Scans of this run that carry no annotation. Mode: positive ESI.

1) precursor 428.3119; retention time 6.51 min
100.111: 100 / 114.091: 18 / 128.106: 35 / 142.086: 21 / 156.101: 41 / 245.132: 19 / 330.246: 30 / 358.216: 25 / 372.231: 22 / 428.314: 48

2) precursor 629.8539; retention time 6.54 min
173.092: 38 / 187.108: 100 / 258.144: 15 / 272.161: 31 / 290.139: 15 / 320.149: 21 / 329.182: 91 / 330.184: 17 / 428.252: 19 / 629.859: 90

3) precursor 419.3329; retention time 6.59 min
100.111: 100 / 114.091: 22 / 128.106: 61 / 142.086: 24 / 156.102: 71 / 199.181: 38 / 227.175: 37 / 340.260: 41 / 354.275: 34 / 419.336: 33

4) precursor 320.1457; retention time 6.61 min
115.053: 13 / 129.069: 100 / 129.102: 26 / 130.073: 11 / 131.048: 27 / 132.081: 8 / 133.065: 27 / 157.065: 19 / 174.092: 7 / 175.076: 7

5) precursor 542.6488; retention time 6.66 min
133.086: 65 / 227.128: 99 / 245.138: 70 / 283.134: 93 / 297.128: 40 / 304.156: 65 / 373.187: 47 / 393.200: 36 / 539.260: 100 / 540.263: 56

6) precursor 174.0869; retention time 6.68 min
103.054: 3 / 115.053: 3 / 116.049: 22 / 130.064: 46 / 131.071: 8 / 144.044: 100 / 145.047: 9 / 158.060: 4 / 159.068: 38 / 160.071: 4

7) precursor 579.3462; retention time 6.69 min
102.066: 27 / 124.080: 32 / 133.085: 100 / 146.093: 26 / 155.099: 37 / 177.112: 63 / 199.126: 30 / 221.138: 34 / 243.151: 22 / 265.165: 18

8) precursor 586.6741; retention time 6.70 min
102.067: 25 / 124.080: 32 / 133.085: 100 / 144.076: 35 / 155.099: 29 / 166.090: 43 / 177.112: 55 / 188.103: 21 / 210.117: 31 / 221.138: 35

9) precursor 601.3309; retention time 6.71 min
124.080: 27 / 133.085: 100 / 144.076: 38 / 155.099: 21 / 166.090: 45 / 177.112: 54 / 188.103: 35 / 210.116: 22 / 221.139: 29 / 601.335: 37

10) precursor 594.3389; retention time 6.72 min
102.067: 32 / 124.080: 37 / 133.085: 100 / 146.093: 19 / 155.099: 52 / 177.112: 72 / 199.125: 32 / 221.138: 39 / 243.152: 26 / 265.165: 19

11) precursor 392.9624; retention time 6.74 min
104.052: 39 / 129.102: 57 / 199.181: 15 / 261.158: 20 / 385.291: 20 / 386.764: 20 / 390.284: 20 / 390.960: 33 / 391.294: 23 / 392.967: 100

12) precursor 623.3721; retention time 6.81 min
124.080: 29 / 133.085: 100 / 146.093: 23 / 155.099: 48 / 177.112: 85 / 199.125: 33 / 221.139: 41 / 243.151: 24 / 388.256: 23 / 568.950: 23

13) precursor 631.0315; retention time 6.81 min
102.066: 30 / 124.080: 33 / 133.085: 100 / 144.077: 25 / 166.091: 46 / 177.112: 69 / 188.103: 27 / 221.138: 32 / 354.274: 24 / 627.313: 51

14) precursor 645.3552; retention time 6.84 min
102.066: 31 / 133.085: 100 / 144.077: 22 / 155.097: 29 / 166.090: 48 / 177.112: 78 / 188.103: 41 / 199.125: 25 / 210.116: 22 / 221.139: 30

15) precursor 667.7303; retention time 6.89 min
102.066: 21 / 124.080: 28 / 133.085: 100 / 146.093: 21 / 155.099: 37 / 177.112: 81 / 199.126: 28 / 221.138: 44 / 243.151: 32 / 265.164: 21

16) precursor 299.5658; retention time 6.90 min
95.084: 26 / 101.106: 12 / 104.052: 16 / 109.100: 14 / 129.069: 14 / 129.102: 100 / 130.086: 12 / 257.198: 33 / 266.203: 16 / 275.209: 18

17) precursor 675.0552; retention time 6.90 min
102.066: 26 / 124.079: 28 / 133.085: 100 / 144.077: 35 / 146.093: 32 / 155.098: 23 / 177.112: 58 / 188.102: 28 / 210.117: 25 / 221.138: 33

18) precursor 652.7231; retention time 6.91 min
117.089: 14 / 124.078: 11 / 133.085: 57 / 177.113: 25 / 221.138: 12 / 265.166: 12 / 394.290: 12 / 648.300: 92 / 649.303: 100 / 650.306: 32

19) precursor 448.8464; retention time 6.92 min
120.080: 15 / 129.102: 49 / 147.113: 13 / 155.071: 12 / 257.196: 13 / 370.291: 14 / 394.292: 21 / 439.844: 14 / 445.304: 13 / 448.850: 100

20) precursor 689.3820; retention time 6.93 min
124.080: 24 / 133.085: 100 / 144.077: 29 / 166.090: 27 / 177.112: 60 / 188.104: 23 / 210.117: 24 / 221.138: 34 / 232.130: 20 / 390.202: 26

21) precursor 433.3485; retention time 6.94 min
100.111: 100 / 101.114: 8 / 128.106: 16 / 155.070: 8 / 156.101: 19 / 213.196: 10 / 241.191: 11 / 368.290: 20 / 371.313: 7 / 433.352: 20

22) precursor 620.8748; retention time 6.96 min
136.075: 82 / 185.164: 31 / 213.159: 100 / 245.186: 33 / 249.160: 39 / 277.155: 53 / 376.223: 97 / 390.203: 24 / 408.249: 37 / 489.307: 27

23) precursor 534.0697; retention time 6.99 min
102.067: 45 / 124.080: 56 / 133.085: 100 / 146.094: 44 / 155.098: 37 / 177.112: 71 / 199.126: 26 / 221.138: 33 / 265.158: 30 / 301.154: 27

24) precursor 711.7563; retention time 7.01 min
133.085: 82 / 177.111: 43 / 265.156: 55 / 301.154: 57 / 413.184: 49 / 485.317: 64 / 512.250: 82 / 513.251: 42 / 530.259: 100 / 583.926: 38

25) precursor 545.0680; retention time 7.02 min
102.066: 38 / 124.080: 45 / 133.085: 100 / 146.093: 32 / 155.099: 43 / 168.107: 20 / 177.112: 55 / 199.125: 23 / 221.139: 30 / 301.157: 15

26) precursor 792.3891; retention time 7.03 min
130.065: 24 / 159.092: 33 / 296.124: 20 / 312.134: 20 / 413.182: 100 / 414.185: 23 / 431.192: 31 / 512.250: 76 / 513.253: 22 / 530.261: 27

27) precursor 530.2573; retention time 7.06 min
100.111: 100 / 129.069: 21 / 129.101: 23 / 133.086: 17 / 142.086: 15 / 159.090: 12 / 192.103: 11 / 304.155: 36 / 354.275: 10 / 372.231: 18

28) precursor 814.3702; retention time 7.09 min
102.066: 23 / 124.080: 28 / 133.085: 100 / 144.076: 25 / 177.112: 43 / 304.154: 81 / 581.955: 58 / 582.455: 42 / 582.956: 19 / 814.374: 85

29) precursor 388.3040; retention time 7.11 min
129.101: 13 / 344.147: 11 / 378.290: 4 / 379.314: 6 / 379.816: 4 / 382.303: 11 / 382.968: 5 / 385.293: 21 / 385.795: 9 / 388.306: 100

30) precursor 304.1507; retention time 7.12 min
115.053: 16 / 128.061: 10 / 129.069: 100 / 130.073: 10 / 132.080: 7 / 133.064: 26 / 155.060: 3 / 157.065: 11 / 175.075: 3 / 192.102: 5

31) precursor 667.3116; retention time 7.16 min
111.043: 7 / 155.070: 33 / 173.081: 24 / 217.107: 32 / 261.133: 6 / 344.147: 100 / 345.151: 19 / 389.181: 7 / 433.207: 26 / 649.307: 7

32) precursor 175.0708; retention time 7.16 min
115.053: 46 / 116.050: 29 / 127.055: 26 / 128.062: 75 / 129.069: 78 / 130.064: 43 / 133.063: 27 / 144.044: 100 / 155.059: 21 / 159.068: 38

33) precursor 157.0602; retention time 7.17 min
100.942: 16 / 116.049: 17 / 117.055: 32 / 126.045: 15 / 127.054: 57 / 128.061: 100 / 129.045: 17 / 129.068: 22 / 130.064: 20 / 155.059: 36

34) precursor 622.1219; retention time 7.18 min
102.066: 5 / 124.080: 5 / 133.086: 13 / 146.094: 5 / 155.099: 5 / 177.112: 8 / 221.138: 4 / 304.154: 100 / 305.158: 17 / 322.165: 8

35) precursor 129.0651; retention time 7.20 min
95.050: 10 / 102.045: 100 / 103.053: 32 / 105.069: 22 / 115.054: 19 / 116.048: 14 / 117.058: 25 / 126.047: 23 / 127.054: 46 / 129.065: 61

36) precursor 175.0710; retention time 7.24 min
115.054: 20 / 116.049: 25 / 127.055: 11 / 128.063: 25 / 129.069: 31 / 130.066: 43 / 144.044: 100 / 145.047: 13 / 155.060: 19 / 159.068: 25

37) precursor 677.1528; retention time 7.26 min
102.067: 27 / 124.080: 32 / 133.085: 100 / 146.092: 27 / 177.112: 60 / 188.103: 21 / 199.125: 22 / 221.138: 35 / 265.165: 21 / 342.202: 27

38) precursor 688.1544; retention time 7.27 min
102.066: 45 / 124.080: 40 / 133.085: 100 / 146.093: 26 / 155.099: 39 / 177.112: 83 / 199.125: 33 / 221.138: 50 / 683.852: 38 / 684.352: 35

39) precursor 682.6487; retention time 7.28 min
102.067: 31 / 124.080: 32 / 133.085: 100 / 144.077: 17 / 146.093: 27 / 155.099: 18 / 166.090: 19 / 177.112: 54 / 199.126: 17 / 221.138: 24

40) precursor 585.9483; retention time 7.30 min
102.066: 44 / 124.080: 49 / 133.085: 100 / 146.093: 36 / 155.098: 34 / 168.107: 18 / 177.112: 65 / 199.125: 23 / 221.138: 28 / 265.165: 15

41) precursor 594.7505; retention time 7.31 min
102.066: 42 / 124.080: 52 / 133.085: 100 / 146.093: 35 / 155.099: 35 / 166.090: 14 / 168.107: 17 / 177.112: 62 / 199.125: 23 / 221.138: 31

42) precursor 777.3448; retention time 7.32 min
100.112: 7 / 102.066: 10 / 133.085: 28 / 144.076: 20 / 166.090: 15 / 177.112: 13 / 188.103: 15 / 232.130: 7 / 386.248: 8 / 777.348: 100

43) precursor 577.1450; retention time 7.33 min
102.066: 50 / 124.080: 59 / 133.085: 100 / 146.093: 45 / 155.099: 37 / 168.107: 20 / 177.112: 72 / 199.125: 32 / 221.138: 33 / 243.151: 19

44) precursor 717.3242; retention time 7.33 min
102.066: 9 / 117.089: 3 / 124.080: 9 / 129.103: 3 / 133.085: 12 / 144.077: 5 / 146.093: 4 / 166.089: 3 / 177.112: 6 / 717.329: 100

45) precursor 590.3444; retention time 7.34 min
102.066: 37 / 124.080: 51 / 133.085: 100 / 146.093: 38 / 155.099: 34 / 168.107: 21 / 177.112: 61 / 199.125: 22 / 221.138: 30 / 243.152: 15

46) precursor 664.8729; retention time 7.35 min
102.066: 31 / 124.080: 50 / 133.086: 100 / 144.075: 29 / 146.093: 42 / 155.099: 27 / 166.090: 35 / 177.112: 69 / 329.181: 30 / 342.202: 44

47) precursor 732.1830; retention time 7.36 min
102.067: 33 / 124.080: 32 / 133.086: 100 / 144.077: 27 / 146.093: 35 / 166.090: 32 / 177.112: 64 / 221.138: 37 / 265.165: 28 / 473.238: 27

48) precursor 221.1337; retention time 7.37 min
129.066: 12 / 129.101: 33 / 134.955: 24 / 145.102: 11 / 146.059: 16 / 147.113: 13 / 189.072: 23 / 190.078: 15 / 191.085: 100 / 192.091: 31

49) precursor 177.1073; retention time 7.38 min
101.002: 28 / 115.055: 14 / 116.047: 13 / 117.069: 16 / 128.062: 35 / 130.065: 33 / 131.067: 13 / 132.080: 13 / 144.044: 100 / 159.068: 29

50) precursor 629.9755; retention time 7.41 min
102.066: 39 / 124.080: 51 / 133.085: 100 / 146.093: 31 / 155.099: 29 / 168.107: 17 / 177.112: 59 / 199.125: 25 / 221.138: 24 / 243.151: 16

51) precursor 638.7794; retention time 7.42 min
102.066: 39 / 124.080: 54 / 133.085: 100 / 146.093: 41 / 155.099: 37 / 168.107: 20 / 177.112: 69 / 199.125: 27 / 221.139: 34 / 265.164: 17

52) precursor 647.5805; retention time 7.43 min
102.066: 42 / 124.080: 50 / 133.085: 100 / 146.093: 45 / 155.098: 34 / 168.107: 22 / 177.112: 65 / 199.125: 23 / 221.139: 33 / 265.164: 15

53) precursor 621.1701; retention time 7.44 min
102.067: 37 / 124.080: 48 / 133.085: 100 / 146.093: 28 / 155.098: 31 / 168.107: 16 / 177.112: 50 / 199.125: 24 / 221.139: 30 / 265.165: 15

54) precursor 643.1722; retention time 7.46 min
102.066: 37 / 124.080: 54 / 133.085: 100 / 146.093: 31 / 155.099: 29 / 168.107: 22 / 177.112: 71 / 199.125: 24 / 221.139: 36 / 243.151: 15

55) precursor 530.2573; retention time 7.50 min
100.111: 34 / 102.067: 83 / 124.080: 47 / 133.085: 100 / 144.077: 17 / 146.093: 23 / 155.100: 15 / 166.089: 19 / 168.108: 14 / 177.112: 34

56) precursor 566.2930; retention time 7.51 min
102.066: 82 / 120.080: 40 / 124.080: 60 / 133.085: 100 / 144.076: 20 / 146.094: 31 / 155.098: 12 / 166.090: 12 / 177.112: 32 / 267.149: 12

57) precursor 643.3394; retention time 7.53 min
102.066: 44 / 124.079: 42 / 133.086: 100 / 144.076: 40 / 146.093: 15 / 166.090: 33 / 168.106: 19 / 177.113: 39 / 188.103: 22 / 367.137: 17

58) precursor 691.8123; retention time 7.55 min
102.066: 31 / 124.080: 49 / 133.085: 100 / 146.093: 29 / 155.098: 24 / 168.107: 21 / 177.112: 60 / 199.125: 23 / 221.138: 25 / 471.300: 18

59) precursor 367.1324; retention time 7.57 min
100.111: 14 / 116.052: 5 / 120.081: 4 / 129.102: 9 / 195.062: 55 / 196.067: 4 / 258.221: 6 / 281.100: 69 / 282.103: 10 / 367.137: 100

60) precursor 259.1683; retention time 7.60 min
97.100: 59 / 107.086: 72 / 119.084: 60 / 120.078: 100 / 130.087: 59 / 165.069: 80 / 165.103: 84 / 191.086: 97 / 231.180: 71 / 245.131: 67

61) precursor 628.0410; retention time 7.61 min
102.066: 46 / 124.080: 57 / 133.085: 100 / 144.077: 17 / 146.093: 35 / 155.099: 28 / 168.107: 21 / 177.112: 66 / 199.125: 21 / 221.138: 27

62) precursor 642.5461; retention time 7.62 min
102.066: 44 / 124.080: 60 / 133.086: 100 / 144.076: 20 / 146.093: 40 / 155.098: 27 / 168.106: 23 / 177.112: 57 / 199.125: 22 / 221.138: 33

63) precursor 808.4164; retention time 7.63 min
102.066: 33 / 124.080: 33 / 133.086: 100 / 144.076: 27 / 146.093: 23 / 155.099: 17 / 166.089: 13 / 177.113: 33 / 188.103: 21 / 413.183: 20

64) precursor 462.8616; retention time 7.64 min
102.066: 67 / 124.079: 73 / 129.102: 57 / 133.085: 100 / 146.093: 43 / 155.098: 29 / 162.091: 25 / 177.113: 36 / 461.299: 52 / 462.863: 87

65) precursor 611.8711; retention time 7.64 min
102.066: 64 / 124.080: 66 / 133.085: 100 / 144.076: 20 / 146.093: 34 / 155.099: 20 / 166.090: 17 / 168.107: 17 / 177.112: 49 / 221.138: 19

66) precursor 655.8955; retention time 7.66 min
102.066: 45 / 124.080: 49 / 133.085: 100 / 146.093: 31 / 155.099: 23 / 177.112: 53 / 221.139: 20 / 329.182: 32 / 342.202: 38 / 455.286: 25

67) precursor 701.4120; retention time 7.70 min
102.067: 33 / 124.080: 42 / 133.086: 100 / 146.093: 32 / 155.099: 22 / 166.089: 19 / 168.106: 24 / 177.112: 65 / 221.139: 30 / 243.151: 18

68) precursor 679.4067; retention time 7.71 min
102.066: 58 / 124.080: 46 / 133.086: 100 / 144.077: 35 / 146.094: 24 / 166.090: 31 / 177.112: 40 / 188.103: 20 / 210.115: 22 / 675.378: 19

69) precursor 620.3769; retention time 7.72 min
102.067: 81 / 124.080: 60 / 129.101: 26 / 133.085: 100 / 144.076: 15 / 146.093: 25 / 155.098: 20 / 166.090: 13 / 177.112: 36 / 243.182: 12

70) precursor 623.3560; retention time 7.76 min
102.066: 49 / 124.080: 53 / 133.085: 100 / 146.093: 36 / 155.098: 23 / 168.107: 15 / 177.113: 57 / 221.138: 19 / 232.129: 35 / 356.218: 31

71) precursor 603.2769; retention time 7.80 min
102.067: 37 / 120.080: 100 / 124.080: 40 / 133.085: 59 / 144.076: 12 / 146.093: 20 / 177.112: 19 / 237.123: 18 / 267.150: 15 / 349.155: 22

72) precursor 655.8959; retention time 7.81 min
102.067: 61 / 124.081: 57 / 133.086: 100 / 144.077: 20 / 146.093: 44 / 155.098: 23 / 168.107: 26 / 177.112: 58 / 188.103: 24 / 199.125: 20

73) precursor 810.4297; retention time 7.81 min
102.066: 39 / 124.081: 36 / 133.085: 100 / 134.089: 18 / 144.077: 18 / 146.094: 37 / 155.097: 17 / 177.111: 61 / 340.258: 22 / 810.435: 51

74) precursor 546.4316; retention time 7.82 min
102.066: 76 / 117.090: 13 / 124.080: 66 / 133.086: 100 / 144.076: 17 / 146.093: 42 / 155.098: 16 / 166.091: 17 / 177.112: 49 / 221.140: 13

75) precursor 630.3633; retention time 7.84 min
102.066: 63 / 124.080: 63 / 133.086: 100 / 146.093: 40 / 155.098: 29 / 177.112: 53 / 221.139: 21 / 232.129: 43 / 253.155: 33 / 370.234: 37

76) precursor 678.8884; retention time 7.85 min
102.067: 35 / 124.080: 35 / 133.086: 49 / 177.112: 31 / 187.108: 42 / 253.155: 71 / 271.165: 44 / 329.182: 90 / 370.234: 100 / 501.274: 41

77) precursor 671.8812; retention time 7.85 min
102.066: 63 / 124.080: 61 / 133.085: 100 / 144.077: 20 / 146.093: 43 / 155.098: 22 / 166.090: 18 / 168.107: 21 / 177.112: 50 / 221.138: 24

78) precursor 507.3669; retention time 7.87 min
100.111: 31 / 102.066: 57 / 124.080: 54 / 128.106: 72 / 130.086: 34 / 133.086: 100 / 147.113: 65 / 177.112: 34 / 332.259: 33 / 498.409: 30

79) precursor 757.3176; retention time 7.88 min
102.066: 39 / 124.079: 44 / 133.085: 100 / 146.093: 23 / 155.098: 17 / 166.091: 21 / 177.112: 43 / 188.104: 18 / 232.129: 16 / 757.325: 18

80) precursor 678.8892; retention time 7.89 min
102.066: 31 / 124.080: 38 / 133.085: 65 / 177.112: 34 / 187.108: 40 / 253.155: 63 / 271.165: 43 / 329.182: 78 / 370.233: 100 / 501.274: 46

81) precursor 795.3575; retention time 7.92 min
111.044: 18 / 124.080: 15 / 133.085: 33 / 155.070: 84 / 173.081: 98 / 217.107: 100 / 389.181: 34 / 433.207: 75 / 434.209: 21 / 649.305: 18

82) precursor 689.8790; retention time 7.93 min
102.067: 39 / 117.091: 20 / 124.080: 49 / 133.085: 100 / 146.093: 40 / 155.099: 25 / 166.090: 23 / 177.112: 52 / 221.139: 23 / 370.234: 19

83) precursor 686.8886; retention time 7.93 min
102.067: 43 / 117.090: 19 / 124.080: 51 / 133.085: 100 / 144.076: 19 / 146.093: 29 / 166.090: 20 / 177.112: 58 / 221.139: 21 / 370.234: 19

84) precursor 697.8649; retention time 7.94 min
102.066: 43 / 117.090: 26 / 124.080: 52 / 133.085: 100 / 146.093: 39 / 155.098: 19 / 166.090: 21 / 168.107: 17 / 177.112: 61 / 221.139: 17

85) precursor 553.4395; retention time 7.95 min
102.066: 64 / 124.080: 61 / 133.085: 100 / 144.077: 13 / 146.093: 39 / 155.099: 30 / 166.091: 15 / 177.112: 40 / 199.126: 15 / 221.138: 13

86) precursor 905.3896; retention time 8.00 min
117.090: 1 / 124.081: 1 / 133.085: 5 / 146.093: 1 / 155.070: 1 / 173.081: 1 / 177.111: 2 / 217.108: 2 / 433.204: 1 / 905.392: 100

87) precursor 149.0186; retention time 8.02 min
101.004: 8 / 102.044: 19 / 103.054: 59 / 104.056: 10 / 105.042: 12 / 108.016: 12 / 111.043: 16 / 121.037: 100 / 122.044: 11 / 131.047: 12

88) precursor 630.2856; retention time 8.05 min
102.066: 72 / 124.080: 62 / 129.102: 22 / 133.085: 100 / 144.076: 20 / 146.093: 28 / 177.112: 32 / 232.129: 55 / 253.155: 26 / 370.234: 37

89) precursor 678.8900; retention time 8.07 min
102.067: 49 / 124.080: 47 / 133.085: 100 / 146.093: 32 / 177.112: 50 / 187.108: 25 / 329.183: 66 / 370.234: 74 / 428.251: 24 / 501.274: 38

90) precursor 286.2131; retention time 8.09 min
95.085: 9 / 97.065: 7 / 107.084: 7 / 115.052: 8 / 117.069: 13 / 129.102: 14 / 131.085: 8 / 192.091: 9 / 228.232: 100 / 229.234: 15

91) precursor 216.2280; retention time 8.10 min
97.101: 17 / 105.069: 33 / 115.053: 15 / 120.080: 17 / 167.062: 10 / 190.078: 10 / 191.086: 37 / 192.095: 16 / 198.221: 100 / 199.224: 16

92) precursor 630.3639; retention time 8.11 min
102.066: 66 / 124.080: 68 / 133.086: 100 / 144.077: 15 / 146.093: 41 / 155.098: 26 / 166.090: 14 / 168.107: 17 / 177.112: 56 / 221.138: 17

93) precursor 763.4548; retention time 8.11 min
102.066: 53 / 124.080: 59 / 133.085: 100 / 146.093: 24 / 159.092: 38 / 160.095: 26 / 166.090: 23 / 177.113: 50 / 245.188: 28 / 389.702: 30

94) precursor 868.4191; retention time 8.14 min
102.066: 33 / 117.091: 39 / 124.080: 49 / 133.086: 100 / 144.076: 30 / 146.093: 35 / 159.092: 19 / 168.107: 15 / 177.111: 36 / 489.215: 19

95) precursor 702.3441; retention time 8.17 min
120.080: 97 / 202.086: 17 / 237.123: 28 / 267.149: 31 / 295.144: 19 / 301.155: 100 / 302.158: 18 / 319.165: 57 / 384.191: 19 / 466.233: 40

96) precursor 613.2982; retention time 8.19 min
102.066: 75 / 120.080: 13 / 124.080: 69 / 133.085: 100 / 144.076: 13 / 146.094: 27 / 155.099: 16 / 168.107: 14 / 177.112: 39 / 611.267: 33

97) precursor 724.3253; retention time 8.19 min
120.080: 3 / 133.086: 6 / 301.155: 4 / 319.166: 4 / 506.228: 8 / 609.268: 4 / 653.293: 16 / 654.298: 6 / 680.304: 4 / 724.330: 100

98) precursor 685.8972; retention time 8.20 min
102.067: 51 / 117.090: 19 / 124.080: 57 / 133.086: 100 / 144.077: 20 / 146.093: 33 / 155.099: 20 / 166.091: 19 / 177.112: 48 / 221.138: 20

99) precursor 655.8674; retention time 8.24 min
102.066: 48 / 124.080: 54 / 133.085: 100 / 144.077: 18 / 146.093: 41 / 155.099: 23 / 166.090: 23 / 168.107: 18 / 177.112: 52 / 221.138: 18

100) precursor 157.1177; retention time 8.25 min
100.942: 59 / 103.006: 45 / 113.069: 100 / 113.961: 41 / 114.966: 45 / 116.974: 59 / 118.064: 53 / 120.993: 41 / 143.072: 56 / 145.056: 41

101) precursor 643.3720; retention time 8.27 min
102.066: 52 / 124.080: 59 / 133.085: 100 / 144.076: 20 / 146.093: 37 / 155.099: 23 / 166.090: 17 / 168.107: 19 / 177.112: 45 / 221.139: 20

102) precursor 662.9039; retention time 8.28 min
102.066: 53 / 117.090: 14 / 124.080: 55 / 133.085: 100 / 144.076: 29 / 146.093: 30 / 166.090: 22 / 177.113: 37 / 329.182: 17 / 356.217: 15

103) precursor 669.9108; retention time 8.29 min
102.067: 41 / 124.080: 53 / 133.086: 100 / 146.093: 36 / 177.112: 47 / 253.154: 41 / 271.165: 28 / 329.182: 55 / 370.234: 69 / 483.317: 44

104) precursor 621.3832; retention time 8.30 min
102.066: 61 / 120.080: 50 / 124.080: 54 / 133.085: 100 / 146.093: 35 / 177.112: 38 / 237.124: 21 / 239.139: 34 / 267.150: 19 / 384.192: 18

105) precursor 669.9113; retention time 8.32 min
102.066: 42 / 124.080: 53 / 133.086: 100 / 146.093: 40 / 177.112: 51 / 253.155: 43 / 271.166: 33 / 329.182: 60 / 370.234: 75 / 483.317: 50

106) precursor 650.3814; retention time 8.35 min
102.066: 50 / 117.090: 16 / 124.080: 56 / 133.085: 100 / 144.076: 21 / 146.093: 36 / 155.099: 21 / 166.090: 22 / 177.112: 49 / 221.139: 19

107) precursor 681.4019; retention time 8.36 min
102.066: 60 / 124.080: 46 / 133.086: 100 / 144.076: 23 / 146.093: 31 / 155.098: 14 / 166.090: 18 / 177.112: 36 / 253.155: 16 / 370.233: 14

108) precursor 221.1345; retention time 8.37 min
121.028: 25 / 121.066: 12 / 131.072: 12 / 149.023: 100 / 150.027: 13 / 161.095: 19 / 165.070: 12 / 191.085: 46 / 192.094: 35 / 217.105: 12

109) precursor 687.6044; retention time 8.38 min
102.067: 40 / 117.091: 23 / 124.080: 60 / 133.085: 100 / 146.093: 36 / 155.098: 23 / 168.107: 23 / 177.112: 59 / 188.103: 19 / 221.138: 28

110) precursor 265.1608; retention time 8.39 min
118.920: 43 / 120.079: 64 / 123.085: 31 / 126.979: 37 / 152.068: 64 / 191.087: 100 / 191.119: 38 / 192.093: 77 / 203.088: 54 / 220.088: 41

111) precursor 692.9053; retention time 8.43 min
102.066: 38 / 117.090: 15 / 124.080: 45 / 133.085: 100 / 144.077: 20 / 146.093: 33 / 155.099: 19 / 168.107: 17 / 177.112: 52 / 221.139: 18

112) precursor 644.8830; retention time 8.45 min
102.066: 66 / 117.090: 11 / 124.080: 55 / 133.085: 100 / 144.076: 20 / 146.093: 34 / 166.089: 16 / 168.107: 12 / 177.112: 33 / 188.103: 12

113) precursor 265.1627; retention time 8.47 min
103.052: 29 / 120.079: 100 / 121.065: 22 / 128.061: 21 / 136.931: 24 / 152.070: 98 / 171.030: 19 / 192.092: 45 / 220.087: 20 / 223.217: 22

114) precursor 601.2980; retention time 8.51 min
102.066: 28 / 120.080: 30 / 124.080: 24 / 129.102: 100 / 133.085: 42 / 144.077: 9 / 146.094: 13 / 177.112: 11 / 226.217: 17 / 243.182: 47

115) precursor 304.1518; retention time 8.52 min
95.084: 14 / 104.052: 11 / 115.054: 20 / 128.061: 14 / 129.069: 100 / 129.102: 54 / 130.072: 12 / 133.064: 27 / 157.065: 16 / 243.180: 7

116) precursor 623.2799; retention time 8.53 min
102.066: 68 / 117.091: 14 / 124.080: 60 / 133.085: 100 / 144.077: 21 / 146.093: 28 / 155.098: 16 / 166.090: 16 / 177.112: 35 / 188.103: 10

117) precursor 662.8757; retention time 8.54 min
102.067: 41 / 124.080: 44 / 133.085: 100 / 146.094: 33 / 177.112: 51 / 200.128: 24 / 239.139: 23 / 328.223: 27 / 356.219: 62 / 487.259: 23

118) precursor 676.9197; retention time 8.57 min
102.066: 42 / 117.090: 19 / 124.080: 49 / 133.086: 100 / 144.076: 20 / 146.093: 32 / 177.112: 55 / 221.138: 19 / 370.234: 19 / 384.250: 21

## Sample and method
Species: Photorhabdus or Xenorhabdus
Acquired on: impact
Preparation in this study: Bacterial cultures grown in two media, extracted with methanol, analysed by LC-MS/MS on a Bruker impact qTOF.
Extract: methanol
Material: bacterial culture extract
Method: Bruker impact qTOF LC-MS/MS
Dataset: PhotoXeno Thai screen
